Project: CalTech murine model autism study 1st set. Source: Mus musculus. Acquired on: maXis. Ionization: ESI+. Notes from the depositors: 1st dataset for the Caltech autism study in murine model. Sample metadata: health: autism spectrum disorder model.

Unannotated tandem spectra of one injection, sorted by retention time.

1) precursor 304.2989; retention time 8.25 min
(79.055, 17) (81.072, 14) (91.053, 22) (104.108, 15) (118.918, 14) (125.000, 16) (130.999, 10) (149.035, 16) (162.946, 9) (175.056, 10) (180.890, 10) (184.072, 11) (195.034, 17) (196.870, 17) (198.869, 20) (208.005, 9) (210.973, 23) (212.000, 11) (212.223, 12) (212.247, 21) (213.243, 20) (220.964, 10) (225.998, 16) (240.863, 11) (240.902, 12) (244.962, 10) (248.980, 14) (253.215, 11) (260.979, 11) (262.814, 13) (265.182, 10) (270.110, 11) (283.135, 11) (292.990, 10) (295.144, 11) (304.300, 100)

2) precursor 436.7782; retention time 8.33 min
(81.072, 17) (83.088, 19) (86.094, 24) (90.046, 12) (138.006, 12) (162.948, 11) (163.098, 11) (210.921, 15) (228.971, 8) (235.043, 9) (251.873, 8) (252.954, 9) (274.988, 9) (279.880, 8) (306.254, 12) (310.859, 8) (317.907, 12) (327.766, 9) (345.082, 10) (352.151, 13) (367.110, 9) (367.195, 100) (368.204, 24) (369.220, 8) (370.993, 13) (371.187, 11) (373.716, 14) (375.287, 10) (378.041, 8) (380.842, 8) (380.939, 8) (385.198, 13) (405.038, 9) (421.005, 14) (433.272, 9) (436.777, 31)

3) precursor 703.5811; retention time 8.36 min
(80.946, 6) (124.999, 13) (162.101, 4) (166.065, 5) (174.082, 7) (184.072, 100) (184.952, 6) (185.071, 12) (195.981, 4) (260.119, 5) (262.848, 3) (274.100, 4) (286.869, 4) (298.031, 3) (298.174, 4) (320.070, 4) (328.826, 5) (341.300, 4) (341.947, 5) (390.410, 6) (390.826, 4) (402.895, 4) (414.837, 4) (429.762, 4) (474.062, 5) (491.072, 6) (541.746, 4) (552.551, 5) (560.492, 4) (579.337, 4) (585.603, 4) (594.482, 4) (602.369, 4) (633.331, 3) (683.007, 4) (703.579, 44)

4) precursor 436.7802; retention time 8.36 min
(107.086, 9) (125.000, 21) (129.071, 6) (159.111, 6) (162.905, 6) (163.017, 15) (163.039, 6) (169.062, 7) (198.058, 6) (220.866, 9) (221.059, 6) (228.980, 8) (232.079, 6) (235.964, 9) (249.253, 7) (251.059, 6) (252.938, 8) (259.986, 6) (298.959, 8) (312.294, 6) (321.167, 7) (322.886, 7) (329.409, 7) (341.225, 12) (367.193, 100) (370.150, 9) (371.181, 6) (372.763, 8) (376.995, 9) (395.285, 7) (398.840, 7) (398.877, 7) (416.778, 6) (416.910, 6) (417.249, 6) (435.216, 9)

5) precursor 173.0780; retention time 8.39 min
(115.041, 7) (130.060, 11) (131.932, 9) (131.950, 8) (149.922, 6) (149.944, 12) (151.943, 6) (153.960, 8) (155.978, 10) (173.080, 100)

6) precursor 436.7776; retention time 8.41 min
(88.039, 6) (116.992, 5) (125.001, 6) (136.932, 5) (154.938, 5) (162.139, 5) (163.017, 4) (184.074, 10) (213.938, 6) (215.870, 6) (227.057, 5) (261.949, 6) (263.047, 5) (288.984, 6) (313.202, 4) (322.147, 4) (322.774, 5) (331.190, 5) (333.868, 4) (335.190, 4) (337.956, 5) (357.131, 5) (365.413, 4) (366.043, 4) (367.191, 100) (368.207, 23) (385.211, 7) (388.160, 5) (390.065, 6) (395.881, 5) (411.911, 5) (415.766, 6) (426.929, 8) (429.504, 7) (435.221, 5) (436.782, 32)

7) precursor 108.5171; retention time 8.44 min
(77.998, 92) (87.003, 56) (95.006, 82) (97.002, 100) (99.012, 77)

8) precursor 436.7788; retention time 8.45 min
(88.042, 9) (124.996, 9) (125.022, 9) (153.018, 8) (166.064, 7) (167.037, 5) (181.133, 6) (183.033, 9) (196.857, 5) (203.770, 6) (241.971, 12) (249.088, 7) (250.109, 9) (259.098, 5) (267.263, 5) (268.857, 7) (287.916, 6) (290.012, 6) (325.925, 8) (327.895, 7) (338.193, 8) (339.878, 5) (341.992, 7) (343.163, 8) (354.033, 7) (355.379, 6) (367.194, 100) (368.198, 20) (369.185, 5) (371.184, 6) (385.285, 7) (394.228, 6) (415.756, 5) (434.386, 5) (435.183, 10) (436.775, 47)

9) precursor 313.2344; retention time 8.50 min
(83.021, 8) (103.033, 7) (116.984, 8) (123.080, 7) (146.994, 7) (147.016, 6) (152.973, 7) (174.087, 8) (183.135, 7) (185.220, 7) (199.952, 9) (203.866, 6) (209.110, 9) (213.896, 7) (214.097, 7) (214.793, 6) (223.941, 8) (231.115, 7) (239.069, 8) (240.891, 5) (241.818, 9) (249.867, 7) (257.119, 9) (264.915, 13) (269.902, 9) (275.049, 4) (278.981, 16) (279.222, 8) (288.921, 9) (290.105, 7) (295.183, 8) (296.782, 9) (297.237, 6) (306.893, 6) (311.228, 12) (313.238, 100)

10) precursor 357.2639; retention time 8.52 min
(90.976, 6) (105.033, 4) (121.103, 3) (131.967, 6) (144.910, 6) (163.073, 11) (186.877, 3) (193.944, 3) (220.964, 5) (255.022, 4) (287.974, 4) (289.138, 2) (291.905, 2) (292.837, 3) (297.244, 3) (299.151, 4) (310.841, 4) (314.380, 4) (314.751, 3) (320.171, 3) (321.359, 4) (333.824, 3) (337.802, 3) (340.132, 5) (343.140, 4) (343.218, 3) (357.262, 100)

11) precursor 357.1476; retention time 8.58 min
(113.048, 12) (163.076, 8) (213.989, 10) (218.908, 9) (237.045, 10) (246.869, 12) (248.965, 15) (256.004, 10) (259.163, 8) (264.936, 12) (271.936, 9) (286.128, 11) (291.989, 8) (314.138, 8) (317.746, 15) (328.960, 8) (332.826, 10) (332.925, 5) (334.931, 18) (335.870, 10) (341.245, 9) (350.963, 14) (353.142, 6) (355.149, 16) (355.277, 10) (357.150, 100)

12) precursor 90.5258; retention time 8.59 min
(77.997, 31) (78.895, 5) (79.017, 12) (84.996, 8) (87.004, 100) (88.004, 19) (89.002, 19)

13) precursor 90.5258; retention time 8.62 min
(78.000, 12) (83.996, 11) (87.004, 100) (88.004, 46)

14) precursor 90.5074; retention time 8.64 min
(78.000, 25) (82.999, 7) (87.003, 82) (88.005, 100) (89.004, 8)

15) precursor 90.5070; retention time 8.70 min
(77.998, 9) (79.003, 14) (87.005, 100) (88.005, 21)

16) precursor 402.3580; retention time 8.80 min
(75.024, 11) (85.029, 11) (105.033, 21) (136.936, 21) (144.011, 11) (162.906, 14) (163.071, 35) (164.081, 11) (215.045, 11) (227.201, 11) (229.933, 12) (234.040, 10) (264.968, 10) (283.215, 11) (283.261, 100) (284.267, 37) (287.156, 11) (295.324, 8) (300.810, 17) (315.022, 11) (334.821, 10) (340.209, 9) (343.116, 12) (343.156, 24) (343.194, 41) (346.727, 10) (364.817, 13) (365.130, 11) (367.192, 11) (373.068, 11) (382.246, 9) (385.290, 11) (390.254, 11) (400.257, 19) (400.351, 54) (402.353, 68)

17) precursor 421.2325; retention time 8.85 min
(124.998, 8) (144.104, 10) (184.076, 18) (184.885, 7) (203.046, 22) (205.050, 10) (222.021, 8) (242.872, 12) (243.108, 10) (250.903, 7) (253.779, 10) (272.994, 10) (287.153, 9) (289.799, 11) (297.173, 14) (318.832, 16) (319.184, 7) (321.146, 14) (337.213, 9) (344.893, 7) (362.255, 14) (371.762, 15) (376.139, 12) (378.898, 9) (379.999, 10) (380.208, 8) (382.383, 11) (383.988, 10) (396.812, 8) (397.773, 8) (402.283, 10) (416.844, 8) (419.174, 56) (419.249, 6) (419.303, 7) (421.231, 100)

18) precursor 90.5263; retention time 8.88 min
(78.000, 14) (78.997, 13) (79.018, 32) (80.006, 16) (87.004, 100) (88.004, 37) (88.021, 5)

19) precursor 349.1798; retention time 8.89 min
(91.054, 5) (99.988, 6) (107.051, 11) (123.045, 6) (140.896, 4) (153.999, 5) (173.106, 5) (180.966, 5) (181.194, 8) (186.065, 9) (188.043, 10) (197.943, 6) (212.019, 6) (215.905, 7) (219.106, 9) (219.950, 7) (220.875, 5) (220.958, 5) (224.070, 13) (247.834, 5) (262.913, 8) (272.010, 8) (272.922, 8) (277.877, 3) (286.925, 7) (289.097, 5) (300.831, 9) (301.935, 6) (306.001, 9) (312.207, 5) (321.977, 11) (328.020, 5) (330.119, 9) (349.176, 100)

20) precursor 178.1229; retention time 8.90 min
(91.058, 10) (119.052, 8) (125.984, 7) (126.945, 9) (135.922, 9) (137.924, 8) (153.941, 7) (155.970, 8) (156.049, 10) (161.058, 9) (178.125, 100)

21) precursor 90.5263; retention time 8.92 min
(78.997, 47) (87.004, 100) (88.005, 45) (88.023, 64)

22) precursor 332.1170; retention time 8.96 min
(91.054, 100) (92.058, 10) (131.036, 3) (149.024, 21) (150.025, 2) (160.989, 2) (163.006, 3) (181.013, 2) (205.087, 13) (206.088, 2) (217.053, 6) (235.060, 9) (239.071, 5) (253.074, 8) (254.075, 2) (261.046, 5) (271.087, 5) (279.053, 9) (297.065, 15) (298.070, 3) (313.140, 7) (315.065, 2)

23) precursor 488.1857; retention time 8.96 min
(91.054, 100) (92.058, 7) (149.051, 2) (160.990, 3) (217.055, 5) (225.058, 3) (235.066, 8) (236.065, 4) (253.074, 5) (261.043, 9) (271.086, 6) (279.055, 13) (297.065, 12) (383.070, 3) (425.156, 5) (436.790, 3) (488.180, 7)

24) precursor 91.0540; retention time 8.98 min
(79.016, 11) (83.997, 15) (84.993, 23) (85.075, 6) (88.006, 47) (88.024, 33) (91.054, 100)

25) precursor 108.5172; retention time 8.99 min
(78.003, 54) (82.995, 100) (87.003, 98) (96.009, 46)

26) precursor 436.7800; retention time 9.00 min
(83.085, 3) (86.097, 13) (89.060, 4) (124.037, 6) (124.066, 5) (125.001, 4) (128.990, 3) (133.030, 4) (151.147, 3) (191.036, 7) (192.048, 4) (213.928, 4) (215.013, 4) (223.967, 4) (237.079, 3) (244.995, 3) (248.873, 6) (257.067, 5) (259.852, 4) (259.991, 4) (319.127, 5) (329.246, 4) (334.087, 3) (337.135, 3) (341.272, 3) (360.958, 3) (367.195, 100) (368.144, 5) (368.194, 13) (368.369, 3) (369.195, 4) (369.331, 5) (375.247, 5) (387.902, 4) (417.871, 4) (436.779, 62)

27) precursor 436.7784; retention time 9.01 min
(86.096, 15) (118.989, 4) (123.053, 6) (125.000, 4) (152.016, 4) (156.992, 4) (162.945, 4) (163.015, 8) (181.999, 4) (185.076, 5) (197.962, 4) (208.938, 4) (216.859, 4) (221.025, 4) (222.086, 5) (260.966, 5) (294.693, 4) (298.002, 4) (308.971, 5) (311.294, 4) (341.240, 8) (346.034, 4) (353.235, 5) (366.915, 5) (367.196, 100) (368.197, 27) (385.199, 5) (386.467, 4) (394.282, 4) (396.829, 4) (397.809, 4) (407.978, 5) (416.758, 7) (434.991, 4) (435.249, 4) (436.779, 40)

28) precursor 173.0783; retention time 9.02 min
(102.950, 7) (126.093, 9) (126.981, 8) (130.061, 9) (131.927, 11) (132.931, 10) (133.925, 22) (149.941, 9) (151.944, 10) (154.951, 10) (155.975, 9) (159.955, 8) (163.968, 14) (173.079, 100)

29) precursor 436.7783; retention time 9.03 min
(86.099, 6) (123.054, 4) (124.997, 5) (133.083, 4) (162.942, 3) (166.032, 4) (170.998, 3) (180.993, 3) (183.029, 3) (197.047, 4) (224.923, 5) (230.998, 3) (231.073, 3) (246.951, 3) (251.061, 3) (259.170, 5) (271.094, 4) (272.967, 4) (274.919, 4) (291.094, 3) (297.056, 3) (312.137, 4) (326.921, 4) (341.239, 5) (361.285, 4) (367.138, 4) (367.193, 100) (368.197, 13) (369.207, 6) (371.165, 5) (385.202, 4) (387.061, 4) (390.955, 4) (413.076, 4) (434.068, 3) (436.780, 33)

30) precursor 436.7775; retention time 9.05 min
(87.103, 4) (89.059, 9) (95.090, 3) (124.999, 7) (155.087, 4) (157.009, 3) (173.014, 3) (181.025, 5) (203.998, 3) (219.037, 3) (220.084, 3) (223.959, 3) (231.064, 4) (233.937, 3) (235.138, 3) (259.173, 7) (264.973, 3) (283.180, 4) (295.145, 3) (339.237, 4) (341.235, 4) (358.930, 3) (367.104, 3) (367.193, 100) (368.199, 11) (371.189, 3) (375.313, 3) (380.252, 3) (385.209, 3) (387.218, 3) (388.122, 4) (389.872, 3) (423.899, 3) (424.774, 4) (433.840, 3) (436.776, 36)

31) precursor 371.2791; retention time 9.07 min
(81.068, 8) (114.093, 8) (122.091, 5) (137.858, 7) (157.101, 5) (162.943, 5) (165.159, 7) (181.926, 10) (188.956, 5) (195.026, 7) (213.042, 6) (232.984, 5) (255.054, 5) (258.851, 5) (264.271, 10) (281.040, 4) (282.056, 6) (283.270, 6) (287.010, 3) (300.919, 5) (309.230, 3) (335.884, 6) (337.394, 7) (337.924, 8) (341.953, 6) (348.375, 8) (351.175, 10) (355.074, 6) (355.319, 9) (369.290, 7) (371.278, 100)

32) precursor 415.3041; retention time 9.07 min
(119.958, 9) (137.934, 8) (151.131, 7) (153.126, 7) (156.009, 8) (167.029, 6) (187.006, 8) (195.832, 7) (196.854, 7) (209.082, 6) (242.025, 6) (263.130, 8) (264.130, 7) (265.277, 7) (267.005, 9) (271.151, 11) (276.990, 8) (323.136, 7) (325.205, 8) (335.133, 7) (340.823, 8) (353.003, 6) (367.194, 6) (367.657, 10) (368.759, 6) (369.999, 10) (370.223, 7) (372.786, 9) (373.160, 14) (382.373, 9) (389.924, 6) (395.256, 7) (413.082, 10) (413.255, 7) (413.287, 8) (415.307, 100)

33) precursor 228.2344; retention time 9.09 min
(97.102, 4) (101.043, 6) (115.961, 7) (120.997, 7) (134.998, 5) (140.000, 21) (144.963, 6) (158.013, 9) (176.024, 4) (185.047, 4) (186.933, 6) (186.977, 6) (201.120, 8) (204.961, 6) (206.893, 4) (216.809, 5) (221.904, 5) (222.019, 5) (228.234, 100)

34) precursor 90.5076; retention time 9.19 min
(74.979, 14) (77.999, 57) (78.997, 9) (79.020, 23) (82.998, 52) (87.004, 100) (88.004, 47) (88.025, 34)

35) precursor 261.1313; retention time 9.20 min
(131.082, 12) (135.967, 9) (172.955, 11) (177.957, 12) (187.927, 10) (203.058, 11) (221.978, 9) (237.009, 17) (241.893, 12) (261.130, 100)

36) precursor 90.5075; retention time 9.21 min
(78.003, 12) (80.008, 10) (82.016, 12) (87.004, 100) (88.004, 33) (89.000, 13)

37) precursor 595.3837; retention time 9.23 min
(136.059, 2) (177.110, 2) (184.069, 2) (199.092, 2) (230.114, 2) (275.177, 2) (280.265, 2) (306.843, 2) (340.924, 3) (369.998, 3) (388.654, 3) (409.117, 2) (437.282, 3) (437.495, 2) (444.279, 2) (447.279, 2) (464.818, 2) (469.232, 3) (473.360, 3) (488.680, 2) (506.365, 3) (507.358, 2) (509.267, 4) (510.793, 2) (513.328, 2) (534.653, 2) (535.318, 2) (546.373, 2) (546.849, 2) (547.098, 2) (551.961, 2) (566.689, 2) (575.831, 3) (576.370, 3) (592.428, 3) (595.382, 100)

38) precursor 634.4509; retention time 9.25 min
(89.059, 6) (122.062, 6) (123.056, 6) (125.000, 5) (128.071, 5) (133.088, 14) (145.935, 6) (149.098, 6) (184.076, 10) (191.108, 10) (205.990, 5) (245.860, 5) (247.203, 12) (265.267, 7) (287.146, 5) (291.235, 14) (292.232, 7) (311.973, 8) (334.047, 6) (338.252, 12) (339.407, 6) (345.113, 8) (371.041, 6) (378.076, 6) (382.829, 5) (392.720, 7) (447.695, 5) (454.712, 6) (457.237, 5) (491.813, 6) (560.246, 7) (564.066, 7) (570.903, 6) (617.417, 9) (632.429, 7) (634.450, 100)

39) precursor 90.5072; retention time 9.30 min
(77.998, 23) (83.997, 21) (87.005, 100) (88.004, 50)

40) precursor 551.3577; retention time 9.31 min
(82.947, 6) (124.125, 5) (132.048, 6) (157.043, 6) (164.060, 11) (216.899, 7) (217.881, 8) (221.142, 7) (221.968, 6) (310.880, 7) (311.804, 7) (320.005, 6) (325.942, 7) (361.948, 5) (380.140, 7) (389.989, 6) (393.751, 7) (396.210, 6) (403.349, 6) (403.766, 6) (460.242, 5) (460.833, 9) (462.651, 7) (463.948, 6) (480.793, 5) (488.084, 5) (506.240, 7) (508.766, 5) (526.976, 6) (527.984, 6) (532.040, 6) (536.994, 9) (541.031, 7) (548.315, 6) (548.484, 5) (551.352, 100)
